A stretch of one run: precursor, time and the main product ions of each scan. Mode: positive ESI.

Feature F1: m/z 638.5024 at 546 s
115.1099,13; 116.1156,10; 117.0888,11; 173.1527,22
214.1509,11; 231.1946,8; 233.1762,7; 241.1640,8
269.7322,9; 284.8104,7; 298.7343,13; 302.2242,7
311.2872,7; 339.2862,9; 357.2831,7; 429.2860,7
485.5095,9; 502.3881,8; 626.9774,37; 627.4857,24
629.5312,11; 629.9515,12; 630.4536,14; 635.4890,83
635.9912,100; 636.4128,9; 636.4948,57; 636.9891,17

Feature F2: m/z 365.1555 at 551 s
107.9644,100; 123.9385,91; 242.8435,86

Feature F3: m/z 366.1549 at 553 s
105.0386,66; 125.0187,69; 179.0821,63; 192.9467,69
195.1179,63; 243.0997,100; 309.2043,81

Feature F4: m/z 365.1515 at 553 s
107.9632,100; 129.9915,72; 158.9602,53; 161.1376,66
197.0697,88; 243.0941,59; 279.1917,62; 363.1705,66
363.2122,59

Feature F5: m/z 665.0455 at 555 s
115.1135,48; 117.0891,36; 141.1158,40; 157.1190,56
251.1925,44; 255.1531,40; 269.8772,54; 270.8680,38
298.7401,42; 311.2951,38; 313.2063,58; 326.8812,38
388.2662,40; 448.2882,40; 454.7561,38; 472.8626,44
536.0897,46; 558.1219,38; 577.1011,46; 579.6974,40
655.9971,100; 656.4714,44; 656.5084,66; 657.0041,66
661.8310,44; 662.5831,42; 663.4406,36; 663.5181,76

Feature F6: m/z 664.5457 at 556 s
107.9644,25; 115.1152,21; 117.0897,39; 173.1478,25
175.1335,22; 214.1598,22; 227.2009,24; 228.2089,28
231.1970,34; 311.2964,25; 323.8832,23; 326.8778,37
327.7662,23; 359.2560,22; 422.3449,22; 438.7881,22
537.1862,24; 543.3972,24; 551.3278,24; 567.7261,23
655.9984,100; 656.1866,25; 656.4961,42; 657.0146,27
657.5178,28; 659.4705,22; 662.1776,26; 662.6398,32

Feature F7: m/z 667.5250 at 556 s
108.0843,11; 115.1135,12; 117.0925,8; 173.1498,15
233.1853,9; 247.1880,8; 267.8842,8; 270.2243,10
270.8798,8; 272.7022,10; 275.1602,8; 277.0829,9
286.2788,8; 289.2467,9; 298.7479,8; 299.2387,8
490.8647,9; 497.0952,9; 527.9138,9; 620.1886,10
655.9999,13; 656.4904,11; 658.4879,9; 659.4807,16
664.5134,100; 665.0150,58; 665.5118,36; 666.0118,19

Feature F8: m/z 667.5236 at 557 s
101.1009,7; 115.1123,9; 132.9868,5; 173.1515,12
174.1594,5; 208.9155,6; 233.1765,9; 258.8216,6
269.7158,6; 298.7368,5; 299.2455,6; 301.2195,6
328.2595,6; 463.3566,7; 465.3273,7; 498.8742,5
529.9758,6; 655.9949,16; 656.4961,17; 656.9865,8
659.4741,11; 664.2015,6; 664.5113,77; 665.0126,100
665.1174,7; 665.5121,37; 666.0150,32

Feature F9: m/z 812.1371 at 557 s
107.9624,9; 115.0747,9; 117.0926,20; 157.1240,8
173.1535,29; 203.1642,9; 231.1986,7; 243.9385,8
272.1902,8; 283.2592,8; 292.2230,12; 309.1312,9
334.7534,8; 358.2618,9; 369.8045,9; 400.1397,9
430.2879,9; 434.8239,9; 729.6758,8; 804.6381,9
808.6529,12; 808.8903,9; 809.6182,100; 809.7161,9
809.8485,8; 810.1198,81; 810.2954,9; 810.6185,66

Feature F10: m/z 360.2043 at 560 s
105.0339,21; 106.0374,7; 107.9665,12; 148.1061,6
158.9645,14; 163.0755,100; 164.0792,10; 192.9454,5
264.1292,7; 295.0882,6; 317.1523,7; 358.0171,6
358.3294,6

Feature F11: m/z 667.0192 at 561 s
115.1108,8; 116.1135,5; 117.0908,5; 173.1527,12
227.2063,7; 231.1932,10; 260.9401,5; 269.7160,6
281.2451,5; 296.3190,5; 329.1750,5; 356.7843,5
371.2433,7; 429.2749,5; 498.9052,5; 517.9026,5
563.3760,6; 626.5471,5; 650.6519,5; 655.9980,14
656.5038,6; 656.9962,15; 658.4698,11; 659.4808,8
663.5046,8; 664.5078,100; 665.0137,88; 665.5130,33

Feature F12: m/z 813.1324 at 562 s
97.0659,11; 107.9665,11; 115.1141,11; 117.0897,17
173.1522,10; 174.1617,11; 204.1628,9; 231.1968,20
269.2460,10; 312.2289,10; 337.1074,10; 369.7932,9
371.2319,9; 480.3803,10; 503.3424,10; 505.7719,9
643.5259,11; 732.9500,10; 775.4297,10; 792.5769,10
809.6116,42; 810.1125,100; 810.5167,11; 810.6185,47
810.9780,12; 811.1227,35; 811.3121,10; 811.6217,13

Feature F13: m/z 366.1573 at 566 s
99.0541,82; 107.9663,56; 129.9840,56; 151.0976,50
184.8856,56; 197.9746,53; 243.1022,100; 281.1679,59
285.8108,56; 319.2727,59; 321.2866,56; 323.2496,65

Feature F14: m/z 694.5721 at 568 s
107.9686,42; 117.0925,43; 173.1521,62; 175.1316,37
231.1980,48; 233.1915,38; 243.1846,33; 252.2620,32
276.2629,35; 280.2653,43; 284.2708,37; 294.2830,42
330.2474,45; 357.1489,35; 357.2805,33; 359.7612,37
369.7894,38; 608.7699,38; 619.4274,38; 621.4123,33
685.0169,100; 685.5173,35; 692.2452,37; 692.6606,65
693.0233,65

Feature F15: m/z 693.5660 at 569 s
97.1030,38; 117.0909,75; 130.9927,40; 155.1068,40
173.1539,65; 204.1514,33; 218.1230,35; 231.1960,81
272.1933,35; 273.2603,37; 299.2419,35; 311.2248,35
356.7934,40; 417.2973,35; 432.8980,35; 621.9520,33
674.6446,49; 679.4653,41; 685.0192,100; 685.0992,33
685.5201,95; 686.0255,51; 687.4377,48; 687.9958,40
688.7833,35; 691.4595,48; 691.5392,59; 691.7585,54

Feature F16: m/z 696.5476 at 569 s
107.9664,7; 117.0926,8; 173.1530,17; 175.1319,12
184.8913,5; 193.1428,5; 231.1999,7; 233.1723,12
261.2033,6; 269.7159,7; 277.9183,5; 291.2232,6
292.2160,6; 369.2577,5; 371.2470,6; 385.7278,7
468.4759,5; 579.7547,6; 685.0224,15; 685.5149,9
686.0161,9; 687.5026,9; 687.9919,8; 693.5321,62
694.0318,100; 694.4301,5; 694.5380,47; 695.0447,12

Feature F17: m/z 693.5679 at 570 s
115.1129,51; 117.0909,77; 173.1520,100; 174.1526,65
233.1722,83; 263.2359,43; 265.8700,38; 280.2569,45
283.2595,52; 298.7465,40; 299.2278,42; 310.3062,46
327.7655,38; 477.0083,43; 638.1145,40; 685.0167,97
685.5170,62; 686.0770,54; 687.4960,48; 691.4722,37

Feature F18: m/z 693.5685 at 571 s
117.0906,68; 173.1538,56; 192.9427,23; 231.1985,38
233.1766,29; 241.2039,23; 255.2354,40; 269.7131,38
271.1608,23; 283.2631,24; 311.3017,27; 356.7801,24
386.8098,28; 463.3687,23; 481.4130,23; 540.9077,28
576.4177,25; 674.6581,28; 685.0128,100; 685.5178,100
687.2234,22; 687.4717,38; 687.9984,26; 688.5010,27
691.4625,30; 691.9902,25

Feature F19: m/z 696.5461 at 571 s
115.1121,11; 117.0916,16; 118.0936,5; 173.1521,20
174.1563,8; 175.1277,5; 192.9434,5; 212.1740,5
214.1507,5; 231.1937,10; 233.1775,6; 234.1817,7
241.1978,5; 290.2445,5; 292.2294,6; 299.2451,10
301.7265,5; 360.8587,6; 385.2969,7; 443.8703,6
647.4448,6; 650.0071,5; 668.1312,5; 685.5275,10
693.5302,85; 694.0319,100; 694.5328,36; 695.0305,28

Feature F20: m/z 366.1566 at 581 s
105.0694,96; 132.9882,83; 158.9838,87; 243.0980,65
282.9585,100; 299.9307,91

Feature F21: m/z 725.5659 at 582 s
78.9480,9; 117.0918,15; 123.0836,8; 129.9891,8
175.1296,9; 175.1664,9; 233.1707,8; 243.9388,8
296.1791,10; 298.7400,10; 337.1027,10; 342.7823,8
401.1350,8; 407.2987,8; 424.3292,9; 450.8899,8
487.3178,8; 510.8332,11; 556.8459,9; 638.6691,8
714.0257,8; 714.5507,13; 716.9988,11; 722.3240,20
722.5565,100; 723.0572,76; 723.3204,9; 723.5552,33

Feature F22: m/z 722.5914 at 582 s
115.1121,65; 116.1157,28; 159.1366,29; 173.1538,44
175.1346,31; 178.0965,28; 226.9581,24; 233.1731,24
252.1798,28; 257.1642,27; 283.2610,24; 327.7589,35
360.8623,24; 365.1357,26; 378.1939,24; 429.2878,30
464.3585,26; 496.3817,27; 515.2637,28; 586.7509,26
686.4481,26; 692.8806,26; 705.5080,41; 707.5162,31
714.0306,100; 714.5368,36; 716.0719,29; 720.0623,38

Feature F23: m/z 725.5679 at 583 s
115.1110,19; 117.0929,8; 159.1340,6; 173.1531,16
174.1569,7; 231.1920,12; 269.7126,5; 292.2228,6
313.1956,5; 327.7552,5; 328.2520,6; 356.7691,5
380.7653,5; 386.3137,5; 705.4337,5; 714.0334,9
714.5490,9; 715.0405,7; 716.5153,10; 717.7537,6
722.0382,7; 722.3091,9; 722.5534,87; 722.6470,6
723.0521,100; 723.5524,77; 723.9541,6; 724.0563,16

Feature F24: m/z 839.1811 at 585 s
99.0821,25; 117.0909,100; 133.0855,33; 168.1080,27
173.1556,72; 175.1303,27; 215.1474,26; 231.2002,32
234.1761,22; 309.1608,25; 365.1285,23; 412.7454,25
453.7227,27; 547.8929,25; 551.5008,23; 563.3871,31
584.9227,23; 673.6479,23; 673.6892,23; 676.7010,23
699.6906,23; 719.4868,26; 830.1192,27; 836.7318,30
836.9678,23; 837.1089,23; 837.2667,23; 837.4565,28

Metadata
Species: Homo sapiens
Instrument: maXis
Preparation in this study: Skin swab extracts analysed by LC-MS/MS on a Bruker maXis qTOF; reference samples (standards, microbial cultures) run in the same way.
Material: skin swab
Title: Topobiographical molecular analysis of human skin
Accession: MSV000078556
